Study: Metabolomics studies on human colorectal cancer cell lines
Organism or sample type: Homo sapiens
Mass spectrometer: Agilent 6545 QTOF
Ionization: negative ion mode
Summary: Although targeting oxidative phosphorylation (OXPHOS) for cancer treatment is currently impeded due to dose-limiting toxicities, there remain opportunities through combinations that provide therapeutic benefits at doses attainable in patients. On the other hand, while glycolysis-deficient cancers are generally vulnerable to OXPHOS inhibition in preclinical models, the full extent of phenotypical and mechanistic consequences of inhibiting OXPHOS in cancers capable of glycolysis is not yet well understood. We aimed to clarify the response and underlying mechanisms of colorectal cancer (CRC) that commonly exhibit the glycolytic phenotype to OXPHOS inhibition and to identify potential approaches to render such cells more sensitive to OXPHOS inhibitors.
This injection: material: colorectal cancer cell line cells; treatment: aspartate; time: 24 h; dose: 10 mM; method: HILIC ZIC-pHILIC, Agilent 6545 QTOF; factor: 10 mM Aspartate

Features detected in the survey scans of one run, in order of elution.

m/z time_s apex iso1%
485.904 1484 4.6e3 -
407.925 1484 1.2e4 -
426.077 1484 2.5e3 -
237.143 1487 5.7e3 -
252.998 1489 3.0e3 -
418.099 1490 4.3e3 -
253.036 1490 2.5e3 -
197.957 1491 3.6e3 -
326.034 1493 4.6e3 -
426.083 1493 3.3e3 -
233.039 1493 2.7e3 -
258.940 1494 3.7e3 -
335.041 1494 2.7e3 -
350.881 1494 2.7e3 -
242.979 1494 2.5e3 -
189.034 1496 4.0e3 -
177.899 1497 4.2e3 -
252.998 1497 4.2e3 -
238.978 1498 3.3e3 -
139.001 1498 2.5e3 -
253.018 1499 6.3e3 -
232.930 1500 8.3e3 -
418.099 1500 3.7e3 -
373.086 1500 3.2e3 -
326.030 1501 4.5e3 -
326.051 1501 2.4e3 -
251.031 1502 2.9e3 -
418.076 1504 7.3e3 -
96.990 1504 4.0e3 -
88.988 1505 5.0e3 -
466.893 1505 3.4e3 -
303.544 1505 2.5e3 -
145.098 1506 1.2e4 -
232.926 1507 6.7e3 -
258.941 1507 3.9e3 -
426.079 1508 2.7e3 -
145.113 1509 5.6e3 -
603.987 1509 2.4e3 -
198.969 1513 7.4e3 -
198.955 1515 1.1e4 -
416.092 1516 3.3e3 -
268.009 1517 4.2e3 -
436.111 1517 4.0e3 -
486.901 1518 6.1e3 -
96.990 1518 3.8e3 -
198.961 1519 8.8e3 -
326.033 1520 3.7e3 -
273.903 1520 3.4e3 -
250.947 1522 6.5e3 -
232.931 1524 7.6e3 -
235.007 1524 2.7e3 -
310.935 1524 3.0e3 -
258.940 1525 4.0e3 -
250.966 1525 3.7e3 -
270.889 1526 2.4e3 -
198.960 1528 9.8e3 -
330.923 1528 4.1e3 -
174.956 1528 2.9e3 -
336.899 1529 3.1e3 -
294.993 1530 2.4e3 -
96.990 1532 3.9e3 -
329.946 1532 2.6e3 -
196.906 1534 6.2e3 -
196.921 1534 3.5e3 -
388.913 1535 9.8e3 -
78.978 1537 2.5e3 -
466.892 1538 4.4e3 -
268.993 1538 2.7e3 -
273.904 1538 2.9e3 -
197.965 1539 3.4e3 -
188.998 1539 2.6e3 -
486.902 1540 7.6e3 24
436.111 1543 4.6e3 26
329.924 1543 4.2e3 -
330.944 1543 2.3e3 -
370.885 1545 2.5e3 -
328.945 1546 1.1e4 -
273.885 1546 4.4e3 -
196.921 1547 4.1e3 -
120.988 1549 4.2e3 -
198.960 1549 8.7e3 -
336.897 1552 2.7e3 -
388.913 1553 1.1e4 -
120.972 1553 5.5e3 -
197.958 1553 3.7e3 -
418.099 1553 3.3e3 -
198.954 1555 1.0e4 -
310.935 1557 4.0e3 -
258.940 1557 3.9e3 29
111.009 1557 2.9e3 -
198.968 1558 8.1e3 -
342.025 1559 3.4e3 -
189.030 1560 3.0e3 -
563.884 1561 3.2e3 -
388.913 1562 1.0e4 -
302.929 1562 2.5e3 -
196.907 1563 4.8e3 -
492.863 1563 2.4e3 -
390.913 1566 2.6e3 -
466.892 1566 5.9e3 -
436.110 1566 5.3e3 -
173.120 1567 4.5e3 -
486.901 1568 1.0e4 25
173.104 1568 8.7e3 -
335.039 1568 3.7e3 -
273.886 1568 3.5e3 -
342.025 1569 3.0e3 -
512.874 1569 2.5e3 -
272.902 1570 6.4e3 -
191.036 1571 8.1e3 -
131.082 1572 3.2e3 -
451.078 1572 2.9e3 -
344.062 1572 4.2e3 -
198.960 1574 1.1e4 -
232.926 1574 9.2e3 -
389.914 1574 2.8e3 -
509.879 1576 2.5e3 -
326.032 1576 4.5e3 -
232.942 1577 5.4e3 -
258.939 1578 3.9e3 -
432.897 1578 2.4e3 -
335.039 1578 2.9e3 -
326.051 1578 2.4e3 -
350.860 1578 2.4e3 -
487.901 1579 2.7e3 -
510.876 1580 8.5e3 -
411.113 1580 4.5e3 -
197.962 1580 2.7e3 -
238.979 1580 2.6e3 -
251.032 1580 3.4e3 -
198.968 1582 8.4e3 -
242.979 1582 2.7e3 -
174.959 1582 2.5e3 -
389.914 1583 3.5e3 -
589.853 1584 4.9e3 -
197.959 1584 4.0e3 -
335.043 1584 3.1e3 -
189.032 1584 4.2e3 -
165.036 1585 4.1e3 -
492.864 1585 2.7e3 -
590.852 1586 4.2e3 30
544.872 1586 2.8e3 -
240.143 1586 2.3e3 -
232.942 1586 6.1e3 -
174.956 1586 3.1e3 -
436.110 1587 6.6e3 -
258.941 1587 4.0e3 -
652.085 1587 2.6e3 -
174.971 1587 2.4e3 -
259.921 1588 2.4e3 -
326.031 1589 4.1e3 -
121.029 1590 4.7e3 -
390.912 1591 2.8e3 -
666.831 1592 5.7e3 47
273.885 1592 3.1e3 -
208.025 1593 1.0e4 -
587.856 1593 3.5e3 -
96.960 1593 8.1e3 -
326.052 1594 2.7e3 -
198.954 1595 1.2e4 -
389.914 1595 3.8e3 -
121.044 1595 3.3e3 -
344.063 1596 4.6e3 -
336.919 1596 2.5e3 -
242.961 1597 4.6e3 -
467.893 1597 2.7e3 -
273.888 1597 2.5e3 -
312.549 1597 2.7e3 -
436.109 1598 6.7e3 -
411.112 1599 5.6e3 -
511.876 1599 3.0e3 -
391.093 1600 3.6e3 -
544.872 1601 2.7e3 -
253.018 1602 1.2e4 -
468.868 1602 4.0e3 -
197.959 1602 3.2e3 -
273.888 1603 2.7e3 -
526.072 1603 2.4e3 -
670.095 1603 2.5e3 -
648.819 1604 3.0e3 -
173.973 1604 2.3e3 -
376.030 1605 2.4e3 -
303.544 1606 2.8e3 -
390.912 1607 2.8e3 -
233.039 1607 3.1e3 -
436.110 1608 6.8e3 -
344.063 1608 4.5e3 -
165.037 1610 4.1e3 -
198.959 1611 1.0e4 -
165.019 1611 5.9e3 19
434.122 1611 3.2e3 -
196.906 1613 3.4e3 -
189.047 1613 2.5e3 -
198.969 1614 7.7e3 15
258.940 1614 4.4e3 -
250.967 1615 2.6e3 -
232.942 1616 6.2e3 -
589.879 1618 2.6e3 -
544.870 1618 2.8e3 -
252.998 1619 1.0e4 16
174.957 1620 3.3e3 -
326.051 1620 2.6e3 -
347.103 1622 4.7e3 -
334.565 1622 2.5e3 -
334.544 1622 4.0e3 -
410.901 1623 4.2e3 -
344.063 1626 4.2e3 -
390.913 1626 3.0e3 -
570.842 1627 4.0e3 -
240.160 1627 2.5e3 -
325.540 1628 2.8e3 -
174.957 1629 4.4e3 -
466.892 1630 7.4e3 -
233.924 1630 2.7e3 -
373.082 1631 3.8e3 -
488.877 1631 3.2e3 -
544.871 1631 2.9e3 -
304.042 1631 2.4e3 -
347.125 1631 2.4e3 -
189.047 1633 2.6e3 -
544.846 1634 6.5e3 -
390.891 1634 5.7e3 -
196.909 1634 3.9e3 -
409.902 1637 8.2e3 -
326.033 1637 5.5e3 -
344.063 1637 5.0e3 -
273.885 1637 3.4e3 -
198.958 1637 9.8e3 -
326.052 1637 3.2e3 -
325.537 1637 2.3e3 -
191.036 1639 4.9e3 -
467.868 1639 4.8e3 -
164.051 1640 7.8e3 -
426.100 1640 3.0e3 -
418.099 1641 4.1e3 26
412.114 1641 3.1e3 -
389.891 1643 6.9e3 -
426.079 1645 5.7e3 23
336.918 1645 3.3e3 -
268.993 1645 2.8e3 -
197.959 1645 3.5e3 -
233.039 1645 3.5e3 -
391.093 1646 3.9e3 -
565.855 1646 2.8e3 -
258.940 1647 4.5e3 -
347.125 1647 2.3e3 -
198.954 1647 1.1e4 -
487.879 1648 5.3e3 -
344.063 1648 4.9e3 -
467.892 1648 2.7e3 -
434.099 1649 7.5e3 -
564.856 1649 8.7e3 -
312.550 1649 2.7e3 -
466.892 1650 7.8e3 -
273.885 1650 3.1e3 -
235.007 1651 2.8e3 -
334.544 1651 4.9e3 -
414.876 1651 2.9e3 -
344.042 1652 8.8e3 -
147.028 1653 2.8e3 -
640.834 1653 8.2e3 39
208.042 1653 5.7e3 -
268.010 1653 3.4e3 -
334.565 1653 3.1e3 -
251.049 1654 2.6e3 -
251.031 1655 5.1e3 -
198.969 1656 7.4e3 -
196.907 1656 4.8e3 -
436.110 1657 8.2e3 -
563.857 1658 1.0e4 -
146.025 1659 1.0e4 -
426.102 1659 3.6e3 48
437.089 1659 3.3e3 -
345.045 1660 2.6e3 -
325.046 1660 2.4e3 -
451.078 1660 3.5e3 -
325.539 1662 3.5e3 -
544.872 1662 2.8e3 -
273.886 1662 3.3e3 -
245.918 1662 2.6e3 -
343.057 1663 2.5e3 -
335.042 1664 5.2e3 -
352.867 1665 2.8e3 -
436.109 1666 7.5e3 -
189.047 1666 3.1e3 -
240.143 1666 3.8e3 -
326.035 1667 5.8e3 22
312.550 1667 3.1e3 63
188.093 1668 3.5e3 -
474.842 1668 3.2e3 -
426.580 1668 3.0e3 -
306.076 1670 5.4e3 -
413.099 1670 3.9e3 -
306.097 1670 3.2e3 -
388.913 1670 8.8e3 -
303.545 1670 4.6e3 -
196.921 1670 3.1e3 -
303.562 1670 2.8e3 -
412.113 1671 3.7e3 -
272.903 1672 5.1e3 -
329.092 1672 3.4e3 -
156.959 1672 3.4e3 -
335.901 1672 2.5e3 -
189.032 1673 6.0e3 -
238.146 1673 4.6e3 -
102.056 1674 2.7e3 -
417.574 1674 2.4e3 -
238.127 1674 8.8e3 -
242.103 1675 3.1e3 -
347.125 1675 2.4e3 -
412.092 1676 7.8e3 -
78.978 1676 2.6e3 -
253.017 1676 7.0e3 -
366.926 1676 2.7e3 -
489.092 1676 2.3e3 -
240.161 1677 3.3e3 -
437.089 1677 2.6e3 -
603.987 1677 2.4e3 -
418.098 1678 4.2e3 -
128.035 1678 2.7e3 -
233.020 1679 7.8e3 -
489.067 1679 4.9e3 -
224.020 1679 2.9e3 -
288.949 1681 6.1e3 -
196.905 1681 5.2e3 -
391.093 1681 2.6e3 -
239.157 1682 1.1e4 -
311.904 1683 2.6e3 -
418.099 1685 4.1e3 -
234.940 1685 3.3e3 -
489.090 1685 2.3e3 -
334.543 1687 2.4e3 -
326.032 1688 4.8e3 -
408.923 1689 4.3e3 -
196.921 1689 2.8e3 -
166.070 1689 2.8e3 -
138.936 1690 2.5e3 -
286.912 1692 3.2e3 -
326.052 1694 3.0e3 -
156.960 1695 5.1e3 -
294.889 1695 4.5e3 -
234.940 1696 4.5e3 -
413.103 1697 2.7e3 -
436.084 1701 3.4e3 -
274.883 1701 4.5e3 -
120.053 1703 4.8e3 -
312.901 1703 2.9e3 -
418.098 1705 3.6e3 -
234.925 1707 9.9e3 -
138.936 1709 2.7e3 -
312.902 1711 2.5e3 -
313.952 1712 2.3e3 -
234.925 1715 1.0e4 -
96.990 1715 5.0e3 -
169.098 1717 3.0e3 -
138.935 1717 2.9e3 -
326.033 1718 4.8e3 -
370.890 1718 3.2e3 -
326.051 1718 2.8e3 -
312.899 1718 2.8e3 -
418.098 1718 3.0e3 -
155.962 1719 7.5e3 -
120.053 1719 4.7e3 -
293.196 1719 2.4e3 -
156.946 1720 1.0e4 -
262.145 1720 3.1e3 -
116.941 1722 1.1e4 -
313.929 1722 5.0e3 -
99.938 1722 2.9e3 -
325.538 1722 2.7e3 -
114.934 1722 2.4e3 -
171.012 1723 1.2e4 -
240.160 1723 1.1e4 -
361.999 1723 9.7e3 -
176.912 1723 9.7e3 -
223.188 1723 9.4e3 -
93.035 1723 8.6e3 -
208.934 1723 7.9e3 -
293.195 1723 7.0e3 -
192.911 1723 6.8e3 -
441.124 1723 6.6e3 -
188.997 1723 5.9e3 -
99.926 1723 4.8e3 -
93.047 1723 4.6e3 -
350.880 1723 4.5e3 -
61.989 1723 4.5e3 -
334.543 1723 4.2e3 -
426.078 1723 4.1e3 -
210.930 1723 3.9e3 -
159.892 1723 3.7e3 -
177.895 1723 3.6e3 -
428.835 1723 3.5e3 -
128.997 1723 3.4e3 -
117.928 1723 3.4e3 -
156.996 1723 3.3e3 -
192.927 1723 3.2e3 -
439.977 1723 3.1e3 -
138.985 1723 2.9e3 -
260.129 1723 2.6e3 -
61.999 1723 2.5e3 -
